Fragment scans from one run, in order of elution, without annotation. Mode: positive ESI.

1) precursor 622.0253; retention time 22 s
164.9587, int 43;
209.9406, int 41;
229.9302, int 47;
232.9186, int 39;
243.9422, int 47;
253.9451, int 47;
266.9323, int 41;
269.9335, int 81;
310.9244, int 73;
330.9365, int 41;
331.9470, int 49;
344.1208, int 51;
361.8580, int 66;
393.9743, int 141;
402.8491, int 58;
411.9950, int 45;
415.9686, int 45;
416.9886, int 41;
474.8525, int 54;
540.0012, int 56;
558.0130, int 47;
622.0243, int 1000

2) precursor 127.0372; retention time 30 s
84.9583, int 642;
102.9701, int 223;
108.0421, int 74;
109.0272, int 227;
124.9756, int 92;
127.0367, int 1000

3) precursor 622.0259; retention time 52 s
162.0546, int 90;
187.9629, int 77;
204.9722, int 130;
224.8952, int 74;
243.9377, int 70;
244.9319, int 87;
245.9733, int 77;
254.9226, int 67;
268.9167, int 64;
269.9437, int 70;
289.9391, int 87;
320.9880, int 60;
331.9341, int 70;
336.9075, int 110;
373.9594, int 94;
374.9473, int 87;
406.8752, int 60;
494.8886, int 70;
523.9190, int 64;
540.0148, int 87;
541.0071, int 84;
622.0295, int 1000

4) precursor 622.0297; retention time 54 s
166.9755, int 94;
185.9827, int 47;
186.0014, int 66;
225.9473, int 83;
289.9419, int 69;
291.9306, int 47;
311.9772, int 55;
331.9508, int 44;
341.8742, int 47;
349.9634, int 47;
413.9776, int 116;
415.9736, int 44;
416.9594, int 61;
434.8570, int 50;
456.0470, int 55;
465.8178, int 61;
472.8333, int 44;
472.8964, int 50;
522.9846, int 58;
537.9767, int 61;
539.9686, int 50;
622.0301, int 1000

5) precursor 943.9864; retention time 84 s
124.0335, int 91;
192.8892, int 62;
324.9080, int 78;
444.8114, int 119;
504.9168, int 86;
549.7832, int 70;
677.5662, int 53;
742.9031, int 53;
820.4170, int 78;
828.7592, int 103;
846.4664, int 74;
943.9897, int 1000

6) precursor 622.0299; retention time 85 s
165.9447, int 70;
183.9511, int 64;
207.0297, int 74;
228.9740, int 74;
244.0072, int 60;
248.9097, int 67;
272.8202, int 94;
290.9451, int 57;
331.9566, int 70;
358.8833, int 70;
364.8254, int 57;
371.8870, int 87;
391.9709, int 90;
392.9901, int 70;
395.2136, int 84;
413.9999, int 107;
425.9929, int 60;
475.9861, int 67;
539.9997, int 124;
602.0400, int 84;
617.7918, int 77;
622.0292, int 1000

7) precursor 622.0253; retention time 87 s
125.9962, int 84;
185.9508, int 68;
212.9140, int 80;
217.9120, int 92;
225.9268, int 88;
226.9310, int 96;
227.9232, int 68;
229.9042, int 88;
232.9899, int 88;
245.9077, int 88;
248.9920, int 76;
261.9433, int 76;
309.9554, int 100;
316.9525, int 84;
336.9566, int 76;
391.9779, int 76;
429.0718, int 80;
455.9840, int 80;
521.8125, int 72;
559.8401, int 96;
602.0390, int 88;
622.0225, int 1000

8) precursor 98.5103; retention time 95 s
77.9958, int 223;
86.0043, int 157;
87.0015, int 1000;
95.0059, int 140;
96.0077, int 524

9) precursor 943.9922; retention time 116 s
115.0321, int 103;
164.0641, int 38;
224.9768, int 59;
448.3022, int 35;
618.7469, int 41;
654.5599, int 67;
667.7403, int 62;
671.9692, int 41;
734.6772, int 56;
746.8345, int 59;
777.0820, int 62;
801.7250, int 47;
824.8503, int 56;
884.8843, int 47;
943.9922, int 1000

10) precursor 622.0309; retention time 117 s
125.9847, int 59;
181.9598, int 53;
214.9932, int 62;
230.9345, int 44;
254.9160, int 37;
266.9227, int 42;
277.9840, int 53;
296.9369, int 68;
337.8815, int 40;
374.9118, int 42;
387.7565, int 46;
388.8559, int 40;
408.9132, int 44;
415.9573, int 44;
433.5142, int 81;
456.0086, int 79;
467.2418, int 51;
477.9804, int 64;
533.0141, int 46;
540.0114, int 174;
561.0231, int 42;
622.0274, int 1000

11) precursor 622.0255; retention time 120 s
80.9464, int 43;
129.0523, int 41;
212.9139, int 36;
245.9384, int 36;
255.0062, int 43;
285.9525, int 48;
289.9411, int 41;
307.8790, int 70;
352.0086, int 51;
359.7438, int 51;
411.0883, int 58;
413.9718, int 67;
422.9805, int 60;
424.0638, int 92;
475.9765, int 43;
489.6762, int 41;
539.9451, int 63;
539.9966, int 145;
544.3885, int 46;
547.0818, int 65;
558.0126, int 94;
622.0269, int 1000

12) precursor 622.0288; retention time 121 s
168.9714, int 58;
210.9234, int 58;
229.9193, int 46;
245.9270, int 53;
248.9096, int 67;
248.9382, int 96;
285.9583, int 43;
287.9413, int 46;
289.9940, int 58;
291.9523, int 99;
355.0753, int 48;
375.9640, int 46;
381.0186, int 46;
384.3624, int 58;
408.8764, int 48;
415.9675, int 50;
455.9785, int 55;
477.0480, int 53;
500.7072, int 43;
503.1501, int 60;
558.0001, int 99;
622.0266, int 1000

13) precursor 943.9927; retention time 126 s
306.9676, int 106;
406.7882, int 65;
412.7729, int 86;
439.8276, int 65;
451.9882, int 78;
463.0786, int 86;
476.8933, int 57;
478.9654, int 61;
537.7787, int 86;
547.9410, int 65;
552.5981, int 90;
715.5411, int 61;
758.9471, int 65;
781.0583, int 86;
826.7426, int 49;
943.9860, int 1000

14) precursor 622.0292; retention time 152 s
227.9249, int 52;
229.9237, int 43;
248.9815, int 122;
290.9265, int 58;
314.9558, int 67;
324.7382, int 52;
339.8672, int 58;
351.9625, int 76;
352.8739, int 73;
352.9625, int 43;
393.9676, int 113;
401.9102, int 46;
415.8501, int 55;
455.9813, int 55;
476.0227, int 52;
477.9826, int 58;
513.0250, int 67;
519.9855, int 113;
540.0060, int 113;
586.9122, int 79;
602.0829, int 61;
622.0264, int 1000

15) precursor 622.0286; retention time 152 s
167.9975, int 78;
227.9272, int 71;
228.9061, int 100;
230.9205, int 85;
243.9395, int 110;
244.9273, int 64;
248.8054, int 78;
248.9753, int 68;
274.9387, int 68;
290.9173, int 71;
305.9581, int 82;
331.9450, int 125;
393.9774, int 71;
420.9751, int 71;
432.7586, int 110;
470.8952, int 89;
485.8699, int 68;
500.9901, int 121;
519.8636, int 68;
539.9996, int 114;
558.0127, int 107;
622.0278, int 1000

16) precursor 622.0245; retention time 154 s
136.0607, int 69;
186.0445, int 66;
193.9845, int 61;
227.9868, int 77;
240.7915, int 61;
267.9509, int 66;
269.9330, int 50;
287.9487, int 121;
288.9927, int 55;
289.9540, int 55;
292.8811, int 58;
309.9495, int 58;
333.9536, int 55;
359.8633, int 61;
372.0516, int 69;
373.9545, int 52;
390.8144, int 105;
457.7631, int 55;
477.9953, int 55;
492.9748, int 58;
540.0182, int 50;
622.0261, int 1000

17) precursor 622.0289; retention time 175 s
188.0074, int 81;
202.9243, int 90;
206.9642, int 65;
229.9694, int 111;
247.9169, int 59;
274.9488, int 102;
289.0014, int 59;
294.9689, int 68;
310.9174, int 53;
327.0437, int 62;
395.9653, int 62;
454.8621, int 50;
457.1023, int 68;
475.9957, int 102;
478.9892, int 62;
479.0161, int 62;
488.7153, int 65;
489.8641, int 71;
539.9930, int 96;
552.9824, int 56;
558.7222, int 71;
622.0226, int 1000

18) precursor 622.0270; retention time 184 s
122.0005, int 69;
162.0049, int 60;
164.9198, int 57;
186.9836, int 63;
246.9130, int 99;
265.0001, int 66;
267.9284, int 84;
269.9355, int 69;
287.9406, int 66;
362.9983, int 57;
393.9561, int 60;
415.9783, int 60;
416.9733, int 84;
458.8935, int 93;
477.9857, int 60;
539.9973, int 165;
540.9952, int 78;
551.2987, int 63;
553.3698, int 81;
558.0247, int 99;
599.0599, int 90;
622.0212, int 1000

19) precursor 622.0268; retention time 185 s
187.0422, int 92;
192.9523, int 76;
196.9685, int 122;
229.0567, int 76;
252.9485, int 83;
262.9946, int 99;
268.9213, int 109;
268.9483, int 63;
285.9642, int 63;
288.9257, int 152;
291.9331, int 112;
358.9247, int 73;
359.8775, int 92;
393.9914, int 106;
415.9679, int 92;
416.9961, int 73;
419.8446, int 76;
460.8430, int 66;
519.3105, int 66;
540.0078, int 109;
545.8779, int 69;
622.0253, int 1000

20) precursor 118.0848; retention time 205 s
96.9929, int 142;
115.0518, int 102;
118.0852, int 1000

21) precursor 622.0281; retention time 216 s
125.0318, int 67;
166.0454, int 69;
204.9734, int 67;
212.9791, int 53;
228.8894, int 56;
256.0535, int 61;
256.1148, int 78;
267.9423, int 128;
272.9339, int 67;
279.9148, int 58;
289.9383, int 72;
294.9960, int 53;
352.9417, int 56;
354.9513, int 75;
464.9867, int 53;
477.9860, int 53;
540.0209, int 92;
545.0001, int 64;
547.8541, int 78;
559.9292, int 72;
588.5228, int 58;
622.0264, int 1000

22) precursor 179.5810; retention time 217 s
83.0696, int 390;
150.0486, int 708;
171.0768, int 1000

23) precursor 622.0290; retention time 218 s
224.9501, int 82;
243.9404, int 65;
245.9316, int 79;
246.9242, int 104;
269.9468, int 79;
270.9448, int 90;
274.9280, int 68;
305.9533, int 68;
308.9566, int 82;
310.9370, int 72;
356.9934, int 82;
360.1622, int 111;
360.8209, int 122;
373.9807, int 75;
395.9873, int 133;
415.9938, int 61;
416.9546, int 75;
478.0021, int 154;
480.8080, int 75;
540.0043, int 158;
558.0126, int 100;
622.0294, int 1000

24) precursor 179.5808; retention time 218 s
94.0660, int 1000;
113.9792, int 455;
128.0440, int 394;
161.0496, int 788;
164.0578, int 545;
167.0603, int 667;
170.8774, int 515;
171.1233, int 970;
173.0710, int 727

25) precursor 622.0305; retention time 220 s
243.9288, int 58;
272.9681, int 52;
274.9252, int 58;
277.9653, int 61;
285.9513, int 70;
329.8677, int 100;
331.9549, int 64;
347.0046, int 58;
349.9669, int 55;
359.0408, int 73;
373.9578, int 55;
392.0233, int 55;
397.8790, int 52;
419.7630, int 67;
447.8197, int 67;
455.9905, int 73;
487.7264, int 100;
536.9519, int 55;
540.0153, int 67;
558.6927, int 70;
582.9240, int 64;
622.0272, int 1000

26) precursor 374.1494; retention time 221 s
83.0693, int 67;
186.9584, int 97;
189.0044, int 57;
217.0679, int 57;
222.0978, int 70;
227.0622, int 62;
231.0944, int 178;
232.1006, int 102;
235.0709, int 57;
243.0549, int 57;
248.0138, int 65;
258.0644, int 54;
269.1062, int 154;
270.1008, int 89;
270.1223, int 94;
276.0793, int 54;
288.9545, int 81;
313.1005, int 129;
314.0986, int 129;
356.1391, int 73;
358.1209, int 65;
374.1497, int 1000

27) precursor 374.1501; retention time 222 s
82.0626, int 108;
188.0493, int 57;
197.0129, int 76;
202.0496, int 83;
221.1134, int 73;
246.1344, int 76;
250.9654, int 64;
252.0522, int 73;
269.1073, int 178;
280.9109, int 108;
283.0887, int 64;
283.1315, int 188;
290.9250, int 54;
298.8795, int 54;
313.1574, int 57;
320.9986, int 76;
322.0360, int 92;
328.0746, int 76;
330.1638, int 96;
332.8989, int 73;
352.9337, int 64;
374.1496, int 1000

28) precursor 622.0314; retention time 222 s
168.0330, int 92;
188.9827, int 119;
202.9671, int 71;
245.9351, int 78;
247.9296, int 105;
266.9250, int 75;
274.9378, int 78;
288.9341, int 75;
317.3386, int 139;
348.8632, int 68;
351.9594, int 78;
352.7786, int 92;
395.9763, int 75;
403.9450, int 78;
415.9663, int 78;
429.9207, int 81;
457.9768, int 75;
465.0030, int 81;
539.9951, int 190;
548.9265, int 163;
599.6152, int 88;
622.0277, int 1000

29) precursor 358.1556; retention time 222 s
96.0856, int 17;
174.0759, int 14;
195.0527, int 17;
215.0575, int 23;
231.0853, int 34;
237.1025, int 12;
240.1035, int 13;
245.1075, int 38;
249.0044, int 14;
257.1102, int 16;
263.1935, int 16;
271.1103, int 22;
272.1271, int 15;
273.0576, int 13;
283.1184, int 45;
284.1219, int 22;
294.1607, int 28;
314.1649, int 67;
315.1743, int 18;
340.1455, int 215;
341.1419, int 20;
358.1559, int 1000

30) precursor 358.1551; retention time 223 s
96.0754, int 22;
106.0342, int 17;
196.0722, int 24;
229.0764, int 21;
241.0704, int 26;
255.0619, int 22;
256.0556, int 20;
257.1085, int 32;
258.1057, int 29;
272.1247, int 20;
281.9883, int 21;
283.1258, int 98;
284.1257, int 33;
285.1306, int 25;
294.1583, int 38;
298.0926, int 20;
314.1566, int 62;
314.1877, int 26;
315.1685, int 41;
340.1434, int 279;
341.1473, int 25;
358.1567, int 1000

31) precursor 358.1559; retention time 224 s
80.9449, int 26;
186.7864, int 26;
191.0609, int 26;
202.0556, int 28;
203.0591, int 66;
229.0718, int 35;
230.0919, int 32;
233.1002, int 29;
248.0937, int 24;
255.0603, int 51;
255.0988, int 29;
257.1023, int 29;
283.1215, int 192;
284.1197, int 55;
285.1287, int 22;
307.0324, int 20;
314.1668, int 109;
315.1581, int 28;
325.0233, int 23;
340.1394, int 120;
341.1452, int 57;
358.1563, int 1000

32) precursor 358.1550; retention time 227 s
162.0466, int 57;
190.0045, int 52;
198.8668, int 43;
202.0685, int 55;
213.0748, int 43;
219.0977, int 61;
220.0741, int 55;
255.0541, int 57;
257.1076, int 116;
271.1220, int 114;
276.9648, int 70;
283.1250, int 139;
294.1699, int 59;
299.1087, int 57;
300.0954, int 50;
314.1680, int 255;
314.2057, int 66;
340.1487, int 220;
341.1473, int 98;
341.1920, int 50;
356.2921, int 70;
358.1570, int 1000

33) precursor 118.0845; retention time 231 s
78.9830, int 52;
88.0194, int 69;
106.4820, int 102;
118.0842, int 1000

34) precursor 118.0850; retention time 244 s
76.9220, int 65;
118.0853, int 1000

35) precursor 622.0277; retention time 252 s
188.9595, int 74;
215.0392, int 84;
215.0937, int 96;
224.8702, int 64;
226.9924, int 68;
253.9383, int 68;
289.9465, int 84;
294.9120, int 96;
303.8615, int 90;
332.9435, int 68;
345.8793, int 119;
363.9378, int 103;
372.1114, int 77;
380.4190, int 106;
394.9680, int 132;
460.7550, int 87;
469.9646, int 84;
477.9952, int 84;
540.0024, int 80;
571.7144, int 74;
612.7950, int 71;
622.0276, int 1000

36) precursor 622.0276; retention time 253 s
190.8187, int 73;
206.9677, int 106;
207.9827, int 76;
231.2562, int 83;
242.9296, int 66;
246.0123, int 126;
252.9352, int 83;
270.9298, int 66;
303.9215, int 79;
331.9490, int 70;
382.8000, int 73;
394.9798, int 86;
418.9270, int 106;
420.8851, int 93;
423.9059, int 73;
428.0325, int 79;
458.0035, int 89;
541.0232, int 63;
544.8106, int 99;
558.0117, int 73;
572.7852, int 66;
622.0280, int 1000

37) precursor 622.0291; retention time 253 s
203.9837, int 70;
204.9713, int 56;
229.9236, int 64;
232.9077, int 84;
246.9179, int 59;
287.9386, int 76;
316.0387, int 84;
331.9861, int 78;
350.9264, int 64;
393.9831, int 64;
416.7581, int 95;
447.8219, int 67;
476.0171, int 70;
477.0881, int 62;
477.9919, int 157;
483.0422, int 56;
503.0255, int 67;
540.0194, int 98;
558.0233, int 92;
595.8320, int 81;
601.5209, int 76;
622.0276, int 1000

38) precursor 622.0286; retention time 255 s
105.9854, int 111;
188.9704, int 91;
191.9523, int 81;
245.9308, int 71;
247.9268, int 71;
274.9286, int 74;
301.0344, int 104;
310.9380, int 135;
316.9194, int 74;
331.9537, int 111;
373.9543, int 71;
382.8855, int 71;
393.9755, int 84;
411.9882, int 128;
428.9481, int 118;
458.9606, int 77;
490.8466, int 71;
507.0634, int 74;
540.0002, int 131;
554.7924, int 71;
558.0226, int 81;
622.0259, int 1000

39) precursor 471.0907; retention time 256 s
186.0491, int 83;
202.8616, int 95;
236.9999, int 79;
300.9743, int 71;
308.0097, int 71;
309.0357, int 75;
317.8582, int 66;
326.2838, int 91;
329.0316, int 87;
335.2142, int 87;
370.9501, int 83;
386.8572, int 79;
392.8220, int 71;
398.0657, int 87;
405.0052, int 83;
408.9809, int 62;
424.0464, int 71;
428.8877, int 104;
438.8201, int 83;
451.1581, int 129;
462.6947, int 66;
471.0875, int 1000

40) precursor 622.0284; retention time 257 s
98.0409, int 60;
156.9855, int 102;
169.9868, int 84;
188.8430, int 54;
205.9814, int 69;
247.9329, int 57;
285.9464, int 69;
309.1091, int 134;
311.9515, int 87;
337.0849, int 54;
349.9529, int 57;
352.9719, int 122;
353.9455, int 78;
406.7226, int 63;
455.9988, int 60;
475.9750, int 72;
484.9998, int 57;
488.8192, int 102;
539.9870, int 51;
558.0015, int 66;
580.6453, int 63;
622.0227, int 1000

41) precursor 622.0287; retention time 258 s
125.0255, int 102;
151.9502, int 94;
170.9717, int 118;
203.9837, int 98;
226.9297, int 102;
289.9449, int 87;
291.9083, int 94;
310.8715, int 98;
311.9184, int 87;
350.0150, int 110;
380.0604, int 94;
382.7996, int 94;
393.9889, int 130;
394.0327, int 83;
455.9924, int 130;
476.0129, int 126;
503.0474, int 102;
505.7790, int 94;
541.0023, int 106;
559.0479, int 91;
619.8263, int 83;
622.0271, int 1000

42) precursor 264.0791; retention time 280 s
84.9560, int 51;
140.9861, int 68;
167.0762, int 51;
168.0677, int 48;
169.0678, int 74;
181.0865, int 65;
182.0902, int 108;
183.0687, int 62;
183.1018, int 131;
183.9537, int 99;
184.0901, int 71;
185.1234, int 48;
188.9765, int 45;
199.0858, int 51;
219.0434, int 74;
219.0847, int 80;
230.0477, int 57;
247.0511, int 99;
247.1919, int 57;
264.0820, int 1000

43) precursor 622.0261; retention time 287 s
125.0298, int 54;
162.0694, int 71;
183.9305, int 38;
229.9254, int 40;
241.9301, int 42;
248.9229, int 77;
256.8183, int 44;
333.9831, int 61;
392.9810, int 42;
393.9640, int 140;
413.9615, int 44;
417.9598, int 46;
432.9950, int 40;
455.9880, int 144;
472.2009, int 40;
485.3509, int 50;
529.9523, int 42;
539.9678, int 67;
540.0292, int 50;
584.9238, int 46;
616.6118, int 42;
622.0330, int 1000

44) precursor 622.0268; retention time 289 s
161.0605, int 48;
185.9533, int 87;
243.9410, int 69;
269.9406, int 113;
282.8770, int 41;
290.9188, int 43;
294.9355, int 41;
309.9535, int 61;
317.8268, int 48;
347.0414, int 69;
353.9651, int 41;
373.9724, int 43;
397.9525, int 63;
417.9221, int 52;
424.8983, int 80;
440.6701, int 46;
478.7587, int 46;
487.9236, int 41;
510.9286, int 65;
513.6501, int 41;
611.7958, int 52;
622.0266, int 1000

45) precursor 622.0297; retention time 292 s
145.9924, int 56;
161.0538, int 64;
186.9546, int 67;
223.9956, int 53;
228.8953, int 85;
246.8951, int 75;
248.9177, int 61;
282.9813, int 53;
285.9481, int 59;
289.9354, int 144;
297.0540, int 91;
321.1955, int 67;
331.9556, int 104;
371.0087, int 61;
442.8108, int 85;
456.9637, int 61;
475.9897, int 53;
540.0017, int 69;
547.7850, int 77;
568.9893, int 53;
598.0013, int 61;
622.0294, int 1000

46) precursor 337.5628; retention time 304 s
98.9741, int 38;
109.0343, int 39;
116.9865, int 25;
119.0459, int 193;
120.0509, int 36;
147.0433, int 1000;
148.0459, int 220;
193.1465, int 26;
249.0742, int 84;
250.0760, int 26;
281.0141, int 28;
287.0518, int 71;
292.0858, int 28;
317.0374, int 34;
319.1826, int 26;
325.0009, int 253;
325.7983, int 33;
326.0244, int 26;
326.0568, int 371;
326.2731, int 47;
327.0581, int 45;
329.0027, int 61

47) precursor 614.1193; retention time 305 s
119.0296, int 37;
119.0500, int 140;
147.0420, int 863;
287.0548, int 251;
288.0507, int 53;
291.0958, int 54;
308.0278, int 131;
309.0362, int 175;
325.0016, int 149;
326.0488, int 38;
331.0744, int 237;
332.0847, int 50;
343.0098, int 310;
345.0190, int 42;
356.0764, int 40;
361.0245, int 263;
365.0410, int 40;
379.0327, int 177;
460.0778, int 104;
471.0971, int 208;
507.0634, int 52;
614.1174, int 1000

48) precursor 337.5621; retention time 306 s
119.0492, int 167;
120.0538, int 48;
147.0424, int 1000;
148.0486, int 86;
186.1446, int 25;
221.0148, int 26;
231.9877, int 28;
243.1410, int 24;
245.9857, int 28;
249.0759, int 62;
250.0794, int 51;
284.7783, int 22;
317.0447, int 82;
318.0599, int 27;
318.8015, int 23;
325.0019, int 100;
326.0059, int 54;
326.0543, int 441;
327.0568, int 23;
327.6836, int 42;
328.9904, int 24;
335.0632, int 23

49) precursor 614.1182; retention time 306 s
147.0419, int 531;
148.0446, int 78;
222.0289, int 66;
257.0345, int 98;
287.0519, int 268;
308.0291, int 84;
309.0399, int 109;
325.0010, int 154;
326.0023, int 45;
329.9999, int 46;
331.0782, int 338;
343.0102, int 228;
361.0242, int 333;
362.0349, int 95;
379.0330, int 165;
380.0328, int 60;
460.0680, int 359;
471.0926, int 270;
473.0860, int 45;
487.0544, int 46;
508.0616, int 48;
614.1178, int 1000

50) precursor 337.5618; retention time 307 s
91.0543, int 33;
109.0302, int 34;
119.0009, int 26;
119.0483, int 118;
120.0469, int 20;
147.0431, int 1000;
148.0454, int 82;
176.9809, int 23;
192.9919, int 25;
219.0163, int 34;
249.0722, int 38;
282.0159, int 24;
287.0438, int 46;
289.0615, int 23;
297.0043, int 25;
308.9102, int 30;
315.0178, int 27;
324.9999, int 249;
326.0528, int 375;
327.0045, int 24;
327.0531, int 88;
335.0598, int 49

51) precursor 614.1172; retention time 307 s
119.0471, int 351;
130.0641, int 59;
147.0408, int 482;
167.0383, int 74;
182.9952, int 59;
257.0327, int 99;
287.0578, int 214;
308.0295, int 241;
309.0399, int 257;
315.0356, int 61;
331.0796, int 257;
332.0801, int 106;
343.0097, int 327;
347.0391, int 63;
361.0247, int 284;
365.0177, int 74;
379.0294, int 137;
427.0400, int 77;
460.0687, int 230;
471.0994, int 390;
472.0911, int 61;
614.1194, int 1000

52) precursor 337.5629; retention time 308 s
119.0490, int 74;
120.0560, int 77;
147.0426, int 1000;
148.0465, int 122;
165.0636, int 56;
179.0110, int 38;
245.8704, int 43;
259.0340, int 59;
272.9619, int 70;
273.0101, int 56;
277.0275, int 36;
287.0223, int 34;
297.0006, int 45;
308.0345, int 45;
308.7044, int 108;
314.9934, int 38;
317.0455, int 79;
321.2567, int 56;
325.0010, int 253;
326.0556, int 530;
327.0532, int 77;
329.8547, int 52

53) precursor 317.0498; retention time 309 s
91.0524, int 65;
118.9876, int 97;
119.0469, int 124;
127.0369, int 72;
143.0781, int 83;
147.0448, int 1000;
148.0408, int 62;
163.0038, int 103;
164.9831, int 72;
234.0200, int 69;
249.0785, int 148;
257.0358, int 103;
287.0489, int 135;
298.9758, int 55;
308.2917, int 114;
309.0930, int 52;
315.0143, int 55;
315.1736, int 103;
317.0528, int 224

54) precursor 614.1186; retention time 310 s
119.0487, int 113;
147.0424, int 783;
202.9952, int 88;
257.0366, int 85;
287.0550, int 409;
308.0267, int 282;
309.0377, int 229;
325.0040, int 212;
331.0757, int 311;
332.0801, int 76;
332.0940, int 76;
343.0101, int 229;
347.0433, int 79;
361.0231, int 440;
362.0199, int 133;
379.0345, int 429;
381.0241, int 67;
460.0716, int 316;
471.0900, int 215;
489.0576, int 124;
507.0497, int 71;
614.1141, int 1000

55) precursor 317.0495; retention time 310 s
119.0480, int 400;
147.0435, int 1000;
148.0479, int 125;
149.0594, int 92;
195.0335, int 68;
198.0201, int 58;
231.0586, int 61;
235.0074, int 75;
249.0759, int 68;
250.0760, int 61;
254.0228, int 88;
283.0485, int 81;
284.9926, int 54;
290.9402, int 75;
317.0508, int 68

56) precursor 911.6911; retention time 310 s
119.0547, int 70;
147.0419, int 621;
148.0477, int 62;
287.0538, int 162;
288.0602, int 113;
324.9966, int 64;
326.0497, int 55;
337.0427, int 57;
343.0155, int 119;
347.0135, int 119;
361.0142, int 170;
489.0531, int 240;
611.0524, int 64;
614.1198, int 1000;
614.6197, int 458;
615.0750, int 185;
615.1299, int 79;
615.6240, int 72;
616.1077, int 68;
633.0745, int 83;
634.1116, int 66;
652.1060, int 72

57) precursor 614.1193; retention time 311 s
119.0472, int 149;
120.0542, int 173;
147.0444, int 958;
221.0115, int 268;
287.0539, int 810;
308.0230, int 315;
309.0339, int 762;
309.0786, int 155;
325.0074, int 208;
331.0764, int 869;
332.0875, int 399;
343.0201, int 506;
344.0153, int 185;
361.0145, int 274;
363.0266, int 214;
379.0361, int 988;
399.1003, int 196;
460.0718, int 720;
471.0935, int 565;
531.8407, int 161;
536.0724, int 262;
614.1166, int 1000

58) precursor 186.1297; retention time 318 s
89.0047, int 57;
90.9281, int 68;
127.0912, int 327;
141.9566, int 91;
143.9630, int 99;
145.1022, int 182;
145.9522, int 103;
146.9641, int 72;
156.0998, int 122;
158.0195, int 80;
162.0077, int 91;
163.1126, int 1000;
165.0240, int 76;
167.0892, int 68;
179.9494, int 80;
181.1229, int 300;
186.1317, int 585

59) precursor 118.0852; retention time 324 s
117.0693, int 113;
117.6560, int 46;
118.0560, int 92;
118.0846, int 1000

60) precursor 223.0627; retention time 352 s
140.9859, int 81;
158.9981, int 58;
159.9360, int 66;
162.9689, int 93;
190.9962, int 78;
195.1245, int 63;
200.9447, int 71;
207.0305, int 212;
208.0295, int 93;
219.0526, int 38;
223.0627, int 1000

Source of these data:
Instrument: maXis
This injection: method: maXis; run type: standard; material: tiliroside
Project: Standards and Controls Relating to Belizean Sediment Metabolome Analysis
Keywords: Sediment metabolome
